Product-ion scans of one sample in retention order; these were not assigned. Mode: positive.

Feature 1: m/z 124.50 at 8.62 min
118.0879/1000,58.0660/711,59.0499/418,65.0392/304,73.0665/207,109.0101/198,59.0730/197,70.0660/181,121.0296/162,77.0402/140

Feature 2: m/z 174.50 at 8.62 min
130.0301/1000,88.0197/888,162.1106/603,163.0358/393,86.0048/371,149.0235/336,135.0436/315,135.1056/281,160.0941/241,172.1110/239

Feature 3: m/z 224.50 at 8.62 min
149.0242/1000,120.0801/984,205.1589/775,165.0577/355,93.0696/343,159.0676/330,217.1051/308,214.0933/306,206.1606/285,91.0544/248

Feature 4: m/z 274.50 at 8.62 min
149.0246/1000,205.0776/204,150.0273/130,136.0764/52

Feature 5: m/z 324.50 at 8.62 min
120.0814/1000,89.0604/448,133.0875/419,318.1990/406,313.1571/324,177.1136/273,121.0844/160,318.7011/142,166.0883/123,221.1399/104

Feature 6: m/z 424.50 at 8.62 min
133.0867/1000,399.2557/984,413.2448/949,415.2585/937,405.1639/766,421.2419/645,149.0194/609,89.0598/584,221.0879/575,407.1695/570

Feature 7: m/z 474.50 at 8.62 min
457.2641/1000,445.1156/944,429.0905/924,341.0171/831,89.0593/738,133.0860/678,435.2501/618,459.2846/566,465.7760/563,446.1208/415

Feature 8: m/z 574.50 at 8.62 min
564.3591/1000,547.3331/437,177.0882/407,565.2263/392,572.3609/337,565.3624/327,572.8635/281,569.3185/268,120.0800/261,560.3297/196

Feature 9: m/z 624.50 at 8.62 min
608.3834/1000,591.3594/631,609.3867/521,613.3425/423,592.3622/271,133.0862/238,610.3889/185,177.1133/162,614.3430/159,604.3578/153

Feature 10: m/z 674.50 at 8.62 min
652.4119/1000,635.3868/741,653.4165/676,657.3685/619,669.3123/382,636.3910/275,133.0868/251,654.4202/246,658.3748/200,655.2852/195

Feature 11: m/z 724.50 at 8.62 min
713.3374/1000,714.3419/344,715.3407/184,716.3373/67,719.4111/41

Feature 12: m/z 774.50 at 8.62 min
757.3664/1000,758.3691/424,767.1447/360,767.4723/355,761.8064/325,761.4694/292,759.3669/288,766.8080/276,752.4631/225,766.4741/207

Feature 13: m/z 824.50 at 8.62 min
801.3887/1000,804.1599/516,804.4935/415,803.8248/396,802.3791/373,798.4919/282,794.4879/243,808.4998/238,816.4905/237,821.5137/234

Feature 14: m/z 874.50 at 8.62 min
864.4106/1000,865.4128/561,872.5313/313,850.5203/204,866.4174/196,841.5159/188,872.8620/175,853.5092/171,862.5110/171,869.5120/165

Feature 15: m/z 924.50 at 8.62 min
920.4642/1000,921.4520/979,902.3700/979,907.4529/599,903.3685/577,904.4651/491,915.5430/460,915.2262/428,922.4384/376,914.5458/323

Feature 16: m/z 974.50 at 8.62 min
951.4901/1000,952.4841/486,953.3702/280,953.4737/279,954.3688/216,960.5788/199,962.5146/158,952.5767/157,952.2557/156,951.9168/153

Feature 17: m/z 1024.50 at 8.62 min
1015.4017/1000,1016.4083/536,1022.5145/271,1003.7415/255,1003.2452/217,1003.5023/189,1013.5775/179,1017.4089/175,1003.9973/172,1016.6348/167

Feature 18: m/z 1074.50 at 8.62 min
1051.4763/1000,1050.4730/560,1052.4740/339,1072.4594/216,1054.6178/124,1059.3981/120,1058.4083/116,1055.6283/99,1053.5309/95,1053.4644/94

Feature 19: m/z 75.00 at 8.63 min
59.0490/1000,61.0367/136,53.0019/102,69.0432/89,53.0385/78,60.0452/57,51.0181/55,72.0823/53,57.0533/48,73.0615/46

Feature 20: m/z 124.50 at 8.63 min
118.0862/1000,58.0652/466,59.0729/348,73.0658/217,59.0509/208,121.0287/189,70.0661/188,91.0559/144,119.0903/128,72.0812/123

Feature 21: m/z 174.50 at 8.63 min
130.0313/1000,88.0197/777,162.1130/437,149.0241/428,86.0060/353,135.0432/278,163.0400/258,134.0612/233,157.0929/192,77.0385/174

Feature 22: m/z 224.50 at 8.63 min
149.0246/1000,205.1615/849,120.0830/712,159.0641/291,91.0552/276,121.0282/273,77.0389/252,121.0940/245,195.1071/217,160.1027/213

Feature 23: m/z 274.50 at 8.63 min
149.0233/1000,205.0781/139,150.0271/124

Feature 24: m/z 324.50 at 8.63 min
120.0817/1000,318.2001/414,133.0873/412,313.1566/327,89.0603/295,177.1142/243,318.7022/157,221.1398/120,314.1618/107,121.0848/103

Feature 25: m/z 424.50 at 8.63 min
133.0876/1000,89.0598/904,409.1906/881,403.1667/873,399.2651/827,413.2700/795,415.2590/778,411.2302/773,405.1624/747,149.0259/717

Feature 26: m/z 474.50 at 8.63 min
445.1187/1000,457.2671/771,133.0856/669,341.0164/648,457.7639/546,459.2856/524,429.0886/524,465.7799/459,435.2542/409,89.0591/397

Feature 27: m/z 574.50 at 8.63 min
564.3622/1000,177.0888/541,565.2309/526,547.3322/460,572.3644/396,565.7289/392,120.0794/344,572.8624/342,569.3109/282,565.3638/269

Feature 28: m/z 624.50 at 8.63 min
608.3835/1000,591.3582/564,609.3886/497,613.3409/388,133.0852/214,592.3631/204,610.3936/148,604.3549/143,614.3387/137,177.1114/125

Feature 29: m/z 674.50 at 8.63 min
652.4116/1000,635.3868/716,657.3689/707,653.4158/670,669.3141/425,133.0864/263,636.3915/259,654.4174/251,658.3730/215,655.2835/209

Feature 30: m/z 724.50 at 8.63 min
713.3359/1000,714.3410/333,715.3374/188,716.3345/65,719.4139/60

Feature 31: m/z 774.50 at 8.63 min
757.3659/1000,758.3683/423,759.3653/282,766.8046/153,767.1429/146,761.4730/141,761.8073/122,767.4664/121,762.1449/117,762.4719/109

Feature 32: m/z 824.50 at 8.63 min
801.3920/1000,804.4877/644,804.1666/640,803.8300/500,808.4926/376,798.8271/364,802.3877/339,798.4904/318,794.5024/286,816.4899/286

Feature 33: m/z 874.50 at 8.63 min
864.4081/1000,865.4099/635,872.5304/234,872.8740/232,850.5220/224,863.5221/219,864.5179/217,871.5205/181,850.0245/179,869.5063/179

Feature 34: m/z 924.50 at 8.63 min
902.3593/1000,920.4604/961,921.4435/876,904.4590/700,907.4562/678,908.4587/493,905.4659/486,915.2267/476,915.5503/439,903.3597/429

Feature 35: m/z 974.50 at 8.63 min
951.4866/1000,952.4927/535,953.5024/335,953.3738/267,959.5559/246,960.5767/229,952.5827/215,961.5828/211,952.2557/209,951.9240/176

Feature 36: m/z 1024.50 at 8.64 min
1015.4042/1000,1016.4064/554,1017.4045/254,1003.4847/123,1003.2457/96,1003.7388/88,1013.0729/85,1002.9765/77,1014.5896/75,1003.9970/70

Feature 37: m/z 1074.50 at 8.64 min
1051.4760/1000,1050.4717/553,1052.4763/441,1053.3508/228,1072.4490/208,1058.4023/183,1059.3950/134,1054.6237/128,1054.3489/125,1055.6191/105

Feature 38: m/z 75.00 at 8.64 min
59.0510/1000,69.0427/247,61.0371/187,60.0473/147,55.0544/112,60.0831/78,70.0640/69,53.0022/64,53.0371/64,72.0816/59

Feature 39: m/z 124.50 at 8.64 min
118.0859/1000,58.0649/554,59.0491/395,73.0652/294,65.0375/268,70.0652/259,114.0906/194,59.0725/171,72.0816/154,121.0271/147

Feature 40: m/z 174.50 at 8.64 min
88.0218/1000,130.0320/975,149.0232/663,162.1128/611,135.0450/578,163.0417/421,86.0060/383,157.0894/375,115.0565/299,134.0603/294

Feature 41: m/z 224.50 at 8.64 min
205.1588/1000,149.0246/626,120.0819/409,220.1788/281,159.0673/236,165.0547/187,177.1275/184,206.1640/164,209.1531/158,195.1350/156

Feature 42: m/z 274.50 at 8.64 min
149.0221/1000,205.0775/166,150.0249/136

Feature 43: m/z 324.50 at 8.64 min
120.0797/1000,133.0857/451,318.1967/413,89.0584/379,313.1559/312,177.1121/236,318.6978/135,121.0831/113,314.1571/104,166.0868/89

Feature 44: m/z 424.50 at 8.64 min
399.2590/1000,133.0850/750,415.2524/573,405.1665/555,421.2360/524,413.2356/519,407.1577/515,207.0305/458,400.2657/438,177.1123/437

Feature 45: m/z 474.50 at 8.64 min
457.2616/1000,341.0167/979,445.1172/907,133.0848/733,429.0853/717,465.7767/584,435.2491/517,89.0585/488,457.7655/484,466.2824/414

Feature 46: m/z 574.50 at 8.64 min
564.3583/1000,177.0871/604,565.2251/559,569.3054/516,572.3574/485,547.3323/462,120.0809/411,565.7195/360,565.3605/324,572.8592/302

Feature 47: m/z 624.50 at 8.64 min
608.3838/1000,591.3576/593,609.3892/478,613.3415/383,133.0846/225,592.3639/208,610.3882/168,604.3593/158,177.1111/155,614.3439/130

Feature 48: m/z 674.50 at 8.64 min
652.4096/1000,635.3833/651,657.3652/651,653.4136/641,669.3090/377,654.4158/255,636.3912/245,133.0850/241,655.2811/219,658.3747/216

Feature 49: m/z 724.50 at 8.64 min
713.3339/1000,714.3382/341,715.3358/185,719.4045/136,720.4089/58,716.3410/56

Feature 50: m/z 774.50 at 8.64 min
757.3604/1000,758.3632/363,759.3623/197,767.4651/70,761.4619/65,767.1385/61,760.3655/58,766.8023/52,762.1328/49,761.8017/46

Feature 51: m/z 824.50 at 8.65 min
801.3874/1000,804.1586/797,804.4939/619,808.4984/465,802.4005/439,803.8246/433,803.3983/420,817.4788/343,794.4908/322,809.4886/310

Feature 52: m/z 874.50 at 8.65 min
864.4120/1000,865.4197/472,872.5395/368,872.8748/197,869.5216/175,864.0314/168,855.5084/167,850.5325/154,856.5102/148,862.5157/139

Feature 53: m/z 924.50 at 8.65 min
902.3690/1000,904.4729/881,921.4509/854,907.4572/816,920.4686/799,905.4999/735,915.5518/573,903.3749/551,922.4446/481,910.5372/369

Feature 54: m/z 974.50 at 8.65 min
951.4808/1000,952.4764/497,953.4747/292,957.5558/194,951.9185/168,952.5778/164,954.3616/159,959.5475/156,953.3645/153,952.2465/123

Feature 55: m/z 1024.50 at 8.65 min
1015.3985/1000,1016.4037/587,1017.4022/208,1003.5009/73,839.3228/71,1018.4107/66,1003.2372/59,692.2510/58,822.3004/52,1013.5654/43

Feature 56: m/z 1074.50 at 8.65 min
1051.4777/1000,1050.4717/498,1053.3615/389,1052.4805/361,1072.4526/203,1054.3573/182,1058.3975/156,1054.6216/140,1055.3552/124,1059.3889/116

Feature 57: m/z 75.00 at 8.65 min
59.0511/1000,69.0451/269,53.0021/198,70.0643/103,53.0381/93,61.0290/84,60.0838/56,65.0381/54,55.0568/54,60.0505/49

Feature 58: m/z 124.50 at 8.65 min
118.0857/1000,58.0647/355,59.0488/349,73.0646/221,72.0808/161,93.0619/152,121.0292/150,55.0551/149,91.0528/137,119.0911/134

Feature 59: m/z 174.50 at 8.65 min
130.0328/1000,149.0254/997,162.1146/777,88.0222/753,170.0943/384,163.0429/369,135.0452/320,172.1219/312,146.0883/288,151.0411/277

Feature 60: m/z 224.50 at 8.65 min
205.1596/1000,149.0244/849,120.0813/515,220.1836/299,159.0676/294,145.1012/272,165.0557/232,177.0565/221,129.0697/216,93.0718/211

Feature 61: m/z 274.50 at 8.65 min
149.0226/1000,205.0777/164,150.0259/154

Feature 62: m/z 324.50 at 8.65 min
120.0797/1000,133.0849/446,89.0585/367,318.1949/340,313.1541/307,177.1107/202,121.0850/136,318.6972/106,166.0851/95,221.1386/94

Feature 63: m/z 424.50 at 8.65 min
399.2604/1000,133.0851/620,421.2376/530,413.2488/516,415.2578/450,207.0311/371,419.2224/369,421.1518/352,221.0858/335,417.2682/315

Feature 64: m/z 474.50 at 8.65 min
457.2689/1000,341.0184/842,445.1226/810,133.0854/710,429.0847/554,465.7805/553,459.2907/501,89.0594/473,446.1229/417,460.2823/369

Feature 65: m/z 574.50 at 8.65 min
564.3599/1000,177.0888/517,565.2248/477,572.3599/476,547.3340/409,565.7239/362,120.0814/290,569.3140/284,565.3605/275,560.3314/265

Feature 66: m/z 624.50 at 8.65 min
608.3840/1000,591.3588/475,609.3895/421,613.3450/334,133.0857/193,604.3570/165,592.3632/151,610.3909/133,177.1119/129,610.1806/119

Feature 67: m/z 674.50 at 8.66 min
652.4108/1000,635.3849/648,653.4142/612,657.3651/556,669.3105/354,133.0856/246,636.3901/239,654.4171/211,658.3689/200,177.1126/179

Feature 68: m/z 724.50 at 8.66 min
713.3334/1000,714.3406/340,719.4057/318,715.3390/162,720.4077/139,716.3319/63,721.4030/58,133.0844/43

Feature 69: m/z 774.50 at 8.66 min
757.3596/1000,758.3643/358,759.3618/179,760.3624/46

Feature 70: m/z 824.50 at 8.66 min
801.3877/1000,804.1594/685,803.8298/558,804.4947/555,802.4041/463,794.4875/396,808.4959/374,811.4821/350,812.4951/323,805.4769/312

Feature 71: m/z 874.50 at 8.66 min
864.4131/1000,865.4141/525,872.5342/339,872.8737/305,850.5389/216,866.4343/185,862.5034/184,864.0388/176,854.5098/168,855.5166/159

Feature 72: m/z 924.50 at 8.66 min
902.3690/1000,904.4659/984,907.4516/843,921.4510/828,905.4684/813,920.4670/724,915.5585/499,915.2263/464,903.3717/441,908.4606/423

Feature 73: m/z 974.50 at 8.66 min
951.4740/1000,952.4821/653,953.4615/271,953.3608/250,957.5494/232,954.3668/205,958.5447/185,952.2451/171,959.5557/170,951.9241/161

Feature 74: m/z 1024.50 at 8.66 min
1015.3966/1000,1016.3988/581,1017.4015/230,822.2943/66,839.3121/62,1018.4028/60,692.2492/53,1003.4839/53,1003.2495/49,1022.5286/46

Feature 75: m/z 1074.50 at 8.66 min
1051.4801/1000,1050.4751/536,1053.3632/406,1052.4814/371,1054.3593/223,1059.3856/203,1072.4608/190,1058.4110/122,1055.6227/109,1053.4863/105

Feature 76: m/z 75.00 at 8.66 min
59.0499/1000,69.0441/146,61.0363/126,60.0471/109,53.0026/91,73.0665/66,53.0402/53,56.0520/50,58.0395/48,51.0225/44

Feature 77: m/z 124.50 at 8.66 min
118.0879/1000,58.0656/463,59.0498/319,73.0651/287,59.0725/189,65.0394/178,70.0660/148,121.0291/129,72.0822/126,91.0555/102

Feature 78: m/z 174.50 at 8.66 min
130.0320/1000,88.0206/780,162.1145/756,149.0253/725,163.0406/564,135.0446/459,170.0961/417,73.0650/363,162.0560/285,135.1076/277

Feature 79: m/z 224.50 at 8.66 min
205.1566/1000,149.0213/785,120.0791/578,165.0557/381,220.1796/269,159.0646/256,91.0523/235,206.1619/234,77.0362/231,129.0680/227

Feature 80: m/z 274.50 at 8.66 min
149.0219/1000,205.0801/113,150.0257/112,121.0274/48

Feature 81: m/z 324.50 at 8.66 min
120.0795/1000,133.0848/465,318.1949/440,89.0584/398,313.1523/367,177.1113/257,318.6953/146,121.0830/143,221.1385/111,166.0847/95

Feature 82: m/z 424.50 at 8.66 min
399.2572/1000,409.1823/923,413.2366/721,415.2559/710,133.0870/691,89.0591/632,177.1149/590,421.2440/545,221.0865/537,359.1953/489

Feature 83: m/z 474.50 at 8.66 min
457.2656/1000,133.0858/771,445.1203/748,341.0176/718,429.0875/524,89.0592/494,453.2152/489,465.7779/469,459.2846/379,457.7707/366

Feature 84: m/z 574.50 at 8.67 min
564.3572/1000,572.3584/439,177.0874/390,565.2245/383,547.3307/332,572.8660/324,565.7285/286,560.3227/281,120.0818/214,562.3483/206

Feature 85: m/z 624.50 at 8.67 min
608.3834/1000,591.3573/540,609.3882/441,613.3381/310,133.0845/204,592.3585/171,604.3605/142,177.1111/125,610.3899/117,614.3434/108

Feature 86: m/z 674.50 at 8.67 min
652.4069/1000,653.4123/623,635.3836/591,657.3661/478,669.3094/315,654.4141/238,133.0848/218,655.2794/203,636.3856/199,658.3690/150

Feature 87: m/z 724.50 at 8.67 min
713.3335/1000,719.4045/469,714.3397/318,720.4092/189,715.3339/182,133.0845/71,721.4135/69,716.3378/63,177.1111/45

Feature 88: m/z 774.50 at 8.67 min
757.3647/1000,758.3691/425,759.3696/232,760.3680/89

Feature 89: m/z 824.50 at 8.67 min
801.3924/1000,804.1622/802,804.4937/725,808.4964/683,803.8287/646,794.9944/608,794.4993/607,798.4934/596,806.4861/537,802.3882/515

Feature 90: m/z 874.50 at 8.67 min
864.4139/1000,865.4146/555,872.5416/355,850.5265/337,872.8750/300,841.5196/293,841.1826/275,840.8491/240,866.4567/237,870.5096/225

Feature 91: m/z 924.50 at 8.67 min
904.4703/1000,905.4807/704,902.3657/697,907.4514/626,920.4655/548,921.4417/490,915.2305/433,915.5533/398,910.5501/351,914.8881/342

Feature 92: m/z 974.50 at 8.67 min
951.4810/1000,952.4841/461,953.4930/286,952.2433/223,954.3630/218,957.5569/194,953.3734/183,959.5635/172,952.5839/156,961.5863/155

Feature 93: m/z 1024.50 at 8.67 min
1015.4033/1000,1016.4059/518,1017.4131/196,1003.5009/59,839.3172/53,1022.5038/51,822.2949/44,926.3473/42,692.2545/42

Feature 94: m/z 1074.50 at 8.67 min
1051.4833/1000,1050.4733/583,1053.3492/472,1052.4777/423,1054.3468/207,1053.5187/158,1055.3601/148,1072.4529/141,1058.4008/137,1068.6154/134

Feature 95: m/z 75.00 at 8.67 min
59.0505/1000,61.0410/136,69.0461/135,53.0396/113,70.0645/90,61.0252/89,53.0034/83,60.0502/74,72.0782/66,51.0223/59

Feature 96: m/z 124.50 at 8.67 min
118.0871/1000,58.0648/724,59.0496/335,59.0732/255,65.0386/215,121.0308/194,73.0652/192,119.0880/190,77.0381/185,103.0556/161

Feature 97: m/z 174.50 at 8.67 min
149.0239/1000,130.0331/843,162.1134/655,88.0203/566,135.0455/417,163.0384/385,159.0815/358,133.0616/356,77.0376/351,135.1018/340

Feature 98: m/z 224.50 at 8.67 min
149.0226/1000,205.1585/947,120.0790/488,165.0545/354,219.1724/317,159.0641/304,133.1001/256,177.0549/255,166.0779/232,217.1057/220

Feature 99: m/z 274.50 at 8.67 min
149.0227/1000,205.0819/141,150.0262/136

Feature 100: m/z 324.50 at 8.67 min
120.0800/1000,133.0851/540,318.1996/516,89.0580/441,313.1564/325,177.1131/217,318.7002/192,221.1388/102,301.1379/91,166.0861/89

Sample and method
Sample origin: Homo sapiens
Acquired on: TripleTOF 5600+
Sample: material: serum; method: SWATH positive mode; clinical group: NASH with hepatocellular carcinoma
Data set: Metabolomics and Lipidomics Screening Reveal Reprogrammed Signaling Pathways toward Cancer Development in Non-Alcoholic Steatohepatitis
